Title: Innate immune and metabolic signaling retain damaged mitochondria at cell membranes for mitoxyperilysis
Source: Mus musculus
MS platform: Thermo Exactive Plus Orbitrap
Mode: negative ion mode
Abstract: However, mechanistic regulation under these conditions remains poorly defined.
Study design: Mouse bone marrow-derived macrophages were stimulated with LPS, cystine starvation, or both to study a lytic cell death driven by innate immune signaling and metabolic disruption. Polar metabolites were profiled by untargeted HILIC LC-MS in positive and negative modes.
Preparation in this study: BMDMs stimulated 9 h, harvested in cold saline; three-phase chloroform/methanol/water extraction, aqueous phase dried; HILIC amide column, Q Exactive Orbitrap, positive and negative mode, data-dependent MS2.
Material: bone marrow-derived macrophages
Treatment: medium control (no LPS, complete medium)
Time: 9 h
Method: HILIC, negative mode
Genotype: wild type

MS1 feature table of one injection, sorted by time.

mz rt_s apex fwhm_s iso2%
381.1684 293 2.8e4 12 -
383.1840 293 2.7e4 18 -
155.0462 295 3.8e5 10 -
146.9660 295 2.0e5 20 -
119.9469 295 3.9e4 20 -
267.1113 295 3.3e4 13 -
351.0332 298 3.2e5 15 5
241.2172 298 1.5e5 39 -
371.0871 298 8.3e4 8 -
399.2153 298 3.9e4 23 -
129.1285 298 3.7e4 20 -
179.0747 298 3.3e4 20 -
341.1371 300 4.0e5 10 27
341.1734 300 8.0e4 23 -
305.1602 300 3.2e4 13 -
241.1080 300 2.7e4 13 -
227.2016 303 8.5e5 15 -
194.0128 303 3.9e4 13 -
368.1561 303 3.5e4 13 -
463.1527 303 2.9e4 8 -
255.1968 303 2.8e4 18 -
199.1703 305 5.6e5 17 -
112.9879 305 1.1e5 49 -
355.1527 305 4.2e4 10 -
426.1978 308 1.5e5 10 -
484.2394 308 1.1e5 7 -
217.1080 313 9.7e5 9 -
135.0451 313 9.3e5 12 -
101.0244 313 9.1e5 12 -
269.2122 313 8.8e5 9 -
229.1443 313 8.5e5 7 -
155.0714 313 7.9e5 9 -
185.1547 313 7.1e5 14 -
100.0040 313 6.8e5 9 -
155.1077 313 6.8e5 11 -
199.1338 313 6.6e5 9 -
127.0765 313 6.4e5 7 -
93.0344 313 6.3e5 7 -
127.0399 313 6.1e5 7 -
229.1081 313 6.1e5 14 -
213.1133 313 6.0e5 11 -
243.1237 313 6.0e5 7 -
241.1445 313 5.8e5 9 -
213.0768 313 5.6e5 11 -
375.0342 313 5.5e5 7 -
113.0608 313 4.9e5 9 -
141.0921 313 4.8e5 11 -
245.1392 313 4.6e5 14 -
255.1237 313 4.0e5 14 -
225.1133 313 3.9e5 16 -
388.2534 313 3.8e5 14 -
227.1652 313 3.8e5 19 -
137.9866 313 2.1e5 19 -
211.0976 313 1.9e5 14 -
307.0975 315 7.8e5 16 13
334.1144 315 7.3e5 11 -
145.0507 315 6.7e5 11 -
99.0088 315 5.6e5 14 -
325.1842 315 4.3e5 19 -
645.4514 315 3.1e5 9 -
183.1391 315 1.3e5 16 -
82.9538 315 1.2e5 19 -
115.0036 315 1.2e5 29 -
281.0593 315 1.0e5 14 -
80.9648 315 9.2e4 16 -
849.5544 317 9.4e5 7 -
821.5577 317 8.7e5 7 -
117.0557 317 7.5e5 12 -
784.5169 317 7.5e5 9 -
406.1983 317 6.8e5 9 -
831.5054 317 5.5e5 7 -
819.5418 317 5.4e5 7 -
806.5002 317 5.0e5 9 -
782.5009 317 4.6e5 9 -
72.9927 317 4.1e5 12 -
114.0383 317 3.3e5 9 -
374.1756 317 3.1e5 7 -
341.1970 317 2.9e5 21 -
114.9341 317 2.7e5 31 -
97.0658 317 2.6e5 16 -
118.9269 317 2.4e5 31 -
200.9863 317 2.3e5 14 -
75.0084 317 2.2e5 29 -
91.6327 317 2.1e5 16 -
339.1999 317 1.8e5 24 -
269.2484 317 1.7e5 24 -
793.5264 317 1.7e5 7 -
829.4897 317 1.6e5 7 -
85.0656 317 1.5e5 7 -
265.1476 317 1.3e5 33 -
139.9989 317 1.2e5 24 -
297.1528 317 1.1e5 29 -
118.9328 317 1.1e5 16 -
619.2905 317 9.8e4 16 -
141.0558 317 9.5e4 14 -
805.4901 319 6.0e5 9 -
132.8679 319 5.7e5 29 -
821.5212 319 5.3e5 9 -
61.0176 319 5.1e5 17 -
311.1684 319 2.8e5 21 -
700.5309 319 1.7e5 12 -
339.3268 319 1.6e5 29 -
819.5056 319 1.5e5 7 -
241.0117 319 1.4e5 7 -
136.8630 319 1.4e5 10 -
779.4747 319 1.2e5 7 -
747.5026 319 1.0e5 7 -
137.9405 319 8.1e4 29 -
158.0281 319 7.1e4 15 -
698.5154 319 6.6e4 7 -
311.2954 319 6.5e4 12 -
398.2658 319 6.3e4 10 -
161.0819 319 5.7e4 12 -
126.9049 319 4.9e4 86 -
117.0193 322 4.3e5 31 -
134.8649 322 3.3e5 22 -
303.2327 322 2.0e5 27 -
135.9451 322 1.6e5 41 -
764.5488 322 9.6e4 12 -
138.0196 322 7.1e4 24 -
215.0101 322 6.9e4 15 -
179.0381 322 6.7e4 19 -
237.0913 322 6.5e4 15 -
293.1792 322 6.5e4 25 -
114.0196 322 4.9e4 15 -
117.9287 324 9.4e5 33 -
121.0407 324 9.4e5 12 -
176.0386 324 6.5e5 22 -
134.8947 324 6.2e5 21 -
215.0513 324 2.3e5 29 -
136.8916 324 1.7e5 14 -
96.9600 324 1.5e5 31 -
134.0472 324 1.5e5 27 -
116.9724 324 1.3e5 24 -
351.2207 324 6.7e4 20 -
189.0768 324 3.4e4 15 -
688.4946 324 3.4e4 15 -
166.0145 324 2.9e4 37 -
155.0018 327 4.7e5 24 -
119.0169 327 1.9e5 22 -
71.0134 327 9.8e4 22 -
192.9923 327 4.3e4 7 -
143.0826 327 4.3e4 12 -
197.0488 327 4.3e4 22 -
307.0774 327 4.0e4 15 -
215.0145 327 2.8e4 12 -
151.0400 329 1.8e5 15 -
233.1545 329 1.4e5 36 -
233.1028 329 1.0e5 12 -
289.0867 329 4.6e4 22 -
305.2483 329 4.4e4 25 -
365.2673 329 3.8e4 15 -
62.0005 329 3.2e4 12 -
150.0421 329 2.9e4 10 -
273.1270 332 2.8e5 29 -
98.0247 332 2.1e5 22 -
233.0275 332 1.2e5 27 -
337.2360 332 5.5e4 20 -
379.2520 332 4.6e4 22 -
118.9694 332 4.4e4 17 -
85.9994 332 3.4e4 20 -
179.0924 332 3.1e4 12 -
223.0197 332 2.7e4 10 -
233.0042 332 2.7e4 12 -
300.0392 334 1.4e5 15 -
211.0221 334 4.1e4 15 -
281.0275 334 3.5e4 15 -
168.9893 337 1.3e5 210 -
127.8973 337 9.8e4 42 -
61.9930 337 5.3e4 20 -
237.0353 337 3.8e4 22 -
62.9920 337 3.6e4 37 -
61.9749 337 3.5e4 15 -
62.0002 337 2.8e4 10 -
123.9020 339 6.5e5 44 46
63.9921 339 4.0e5 109 -
213.9968 339 1.1e5 20 -
197.0429 339 6.8e4 17 -
143.9913 339 6.1e4 27 -
124.9880 339 5.5e4 67 -
212.9791 339 4.3e4 190 -
92.9279 339 4.3e4 25 -
167.8366 339 3.2e4 25 -
186.9778 339 3.2e4 17 -
94.9250 339 3.0e4 27 -
119.9469 341 1.3e5 17 -
121.9440 341 4.5e4 17 -
239.0145 341 4.1e4 37 -
172.9985 341 3.9e4 15 -
62.0006 341 3.3e4 7 -
97.0294 341 3.0e4 30 -
125.9288 344 1.5e5 190 -
71.0498 344 5.7e4 20 -
61.9754 344 3.0e4 15 -
201.9059 344 2.7e4 20 -
62.9848 346 1.2e5 114 -
200.0175 346 3.8e4 17 -
61.9755 346 3.0e4 15 -
146.9660 351 7.0e5 22 -
112.9880 351 2.3e5 60 -
161.9136 351 1.4e5 60 -
141.9237 351 1.3e5 190 -
158.8708 351 6.4e4 25 -
160.8678 351 4.0e4 20 -
61.9824 351 3.4e4 13 -
61.9747 351 3.2e4 10 -
149.9050 354 3.3e4 80 -
277.0172 359 2.7e4 20 -
169.8496 361 2.7e5 12 -
165.8943 361 1.0e5 17 -
171.8477 361 6.2e4 15 -
180.8420 361 5.3e4 15 -
180.0335 361 5.0e4 37 -
315.9738 361 4.8e4 12 -
178.8440 361 4.7e4 12 -
178.8153 361 4.5e4 20 -
158.8449 361 4.3e4 10 -
162.8408 361 4.2e4 10 -
317.9718 361 3.3e4 10 -
167.8515 364 1.8e5 12 -
163.8964 364 1.1e5 15 -
160.8429 364 8.3e4 12 -
182.8248 364 5.3e4 12 -
176.8172 364 3.6e4 20 -
222.7645 364 2.9e4 12 -
116.9344 366 3.3e5 95 -
61.9748 366 2.8e4 22 -
114.9363 369 6.7e5 97 -
167.0382 369 6.4e4 37 -
61.9826 369 4.0e4 12 -
388.2526 374 7.9e4 27 -
133.9917 374 4.5e4 32 -
390.2682 374 3.5e4 32 -
62.0006 376 2.8e4 20 -
119.9761 381 1.9e5 47 -
283.2640 384 5.2e5 55 -
136.9913 384 1.1e5 35 -
362.2370 384 6.2e4 22 -
158.8708 384 5.5e4 55 -
141.0169 384 5.2e4 55 -
180.0335 384 3.9e4 20 -
61.9828 384 3.3e4 25 -
360.2213 384 3.0e4 22 -
269.2482 384 2.7e4 52 -
126.9049 386 5.0e4 25 -
156.9964 389 3.2e4 67 -
152.9863 391 2.4e5 37 -
166.0145 394 3.8e4 55 -
197.0488 399 7.0e4 25 -
255.2328 401 5.9e5 60 -
121.0295 401 1.8e5 57 -
144.0454 401 1.5e5 55 -
132.8678 401 8.7e4 52 -
192.9892 401 6.7e4 15 -
227.2015 401 5.1e4 52 -
241.2170 401 3.7e4 57 -
213.1858 401 2.8e4 57 -
134.8661 401 2.6e4 47 -
79.9570 404 6.8e4 45 -
61.9748 406 2.6e4 10 -
61.9826 409 2.8e4 15 -
197.0488 411 9.2e4 22 5
166.0173 411 5.7e4 15 -
61.9931 411 3.4e4 23 -
140.9863 414 2.8e5 32 -
189.0179 414 5.6e4 30 -
207.9532 414 5.3e4 47 -
61.9823 414 3.1e4 13 -
158.0610 416 4.8e4 40 -
199.1702 416 3.8e4 42 -
351.0332 424 1.2e5 20 -
288.9914 426 4.3e5 10 -
153.9816 426 3.7e5 62 -
229.0385 426 1.7e5 25 -
171.1390 426 1.0e5 35 -
185.1182 426 9.5e4 10 -
197.0025 426 2.9e4 22 -
165.8943 429 1.6e5 20 -
163.8964 429 1.4e5 20 -
185.0124 429 1.4e5 27 -
100.9608 429 3.1e4 77 -
62.0006 429 2.8e4 32 -
257.7334 429 2.8e4 10 -
61.9749 429 2.7e4 32 -
80.9355 431 7.2e4 15 -
78.9369 431 6.8e4 12 -
224.8837 431 6.3e4 15 -
78.8996 431 4.6e4 10 -
143.9124 431 3.6e4 15 -
182.8249 434 7.2e5 12 -
126.9358 434 1.8e5 12 -
165.0226 434 1.6e5 20 -
82.9457 434 1.6e5 12 -
128.9329 434 1.5e5 10 -
84.9428 434 1.1e5 10 -
250.7656 434 1.0e5 15 -
80.8972 434 8.5e4 12 -
301.6828 434 7.8e4 12 -
78.9108 434 7.1e4 10 -
226.8815 434 5.1e4 15 -
198.7988 434 3.8e4 15 -
346.9796 434 3.7e4 10 -
80.9018 434 3.6e4 10 -
216.8979 434 2.8e4 7 -
167.8515 436 7.0e5 17 -
158.8450 436 6.6e5 12 -
162.8409 436 5.4e5 12 -
177.8695 436 4.8e5 12 -
180.8421 436 4.8e5 17 -
178.8441 436 4.7e5 17 -
180.8269 436 4.3e5 12 -
184.8227 436 3.6e5 12 -
222.7646 436 3.0e5 15 -
171.8477 436 3.0e5 17 -
175.8715 436 2.4e5 10 -
179.8674 436 2.3e5 7 -
224.7625 436 2.2e5 17 -
248.7676 436 1.5e5 17 -
220.7666 436 1.3e5 12 -
315.9738 436 9.8e4 12 -
303.6810 436 8.8e4 15 -
317.9716 436 6.7e4 10 -
194.0128 436 6.1e4 34 -
276.8198 436 6.0e4 10 -
181.8421 436 5.8e4 12 -
218.8960 436 5.3e4 15 -
82.9913 436 5.2e4 12 -
246.7696 436 5.1e4 15 -
305.6789 436 4.8e4 15 -
226.7608 436 4.7e4 12 -
76.9938 436 4.6e4 12 -
313.9758 436 4.2e4 12 -
220.8939 436 3.8e4 10 -
252.7637 436 3.8e4 15 -
78.9001 438 9.0e4 15 -
78.9115 438 7.7e4 12 -
179.8443 438 7.1e4 15 -
78.9265 438 5.3e4 15 -
80.9369 438 4.2e4 10 -
78.9083 438 3.0e4 15 -
78.9045 438 2.8e4 12 -
167.0213 438 2.7e4 10 -
773.5376 443 5.3e5 10 -
170.9969 443 4.3e5 25 -
143.1077 443 8.8e4 32 -
178.8153 443 7.6e4 12 -
771.5219 443 5.0e4 12 -
176.8173 443 4.7e4 15 -
267.0904 443 3.6e4 39 -
61.9748 443 3.2e4 37 -
759.5215 443 2.6e4 7 -
216.9811 446 1.6e5 56 6
747.5208 446 1.6e5 10 13
79.9570 446 1.3e5 29 -
745.5046 446 1.3e5 10 -
126.9050 446 6.0e4 57 -
159.0661 446 4.1e4 10 -
151.0433 446 3.7e4 27 -
129.0920 448 1.5e5 22 -
167.0018 448 1.1e5 30 -
171.1390 448 1.1e5 30 -
239.0592 448 9.1e4 37 -
80.9649 448 7.9e4 49 -
719.4893 448 4.4e4 10 -
62.0005 448 2.7e4 12 -
87.0086 451 3.1e5 44 -
241.0212 451 3.5e4 27 -
149.9051 451 2.9e4 49 -
143.0713 453 1.8e5 12 -
115.0764 453 1.3e5 20 -
158.0610 453 5.6e4 32 -
277.1443 453 3.3e4 17 -
185.1546 453 3.3e4 37 -
157.1233 456 2.0e5 32 -
281.0592 456 9.4e4 20 -
131.0349 456 8.2e4 20 -
101.0244 456 4.1e4 34 -
303.2326 456 3.9e4 39 -
199.1703 456 3.7e4 30 -
255.2328 458 5.2e5 34 -
283.2640 458 3.7e5 34 -
314.0252 458 1.3e5 15 -
281.2483 458 1.1e5 37 -
141.0169 458 8.2e4 32 -
143.0350 458 7.2e4 12 -
137.0277 458 6.2e4 29 -
123.9751 458 5.5e4 66 -
185.1182 458 5.3e4 32 -
158.9390 458 4.8e4 94 -
96.9600 458 4.5e4 47 -
265.0745 458 4.3e4 37 -
183.0332 458 4.1e4 76 -
138.9706 458 3.9e4 61 -
88.0038 458 3.5e4 39 -
149.0607 458 3.5e4 39 -
163.0400 458 3.1e4 20 -
199.1337 458 2.9e4 30 -
169.0871 461 9.2e5 22 -
196.0284 461 3.2e5 27 4
171.1027 461 2.8e5 25 -
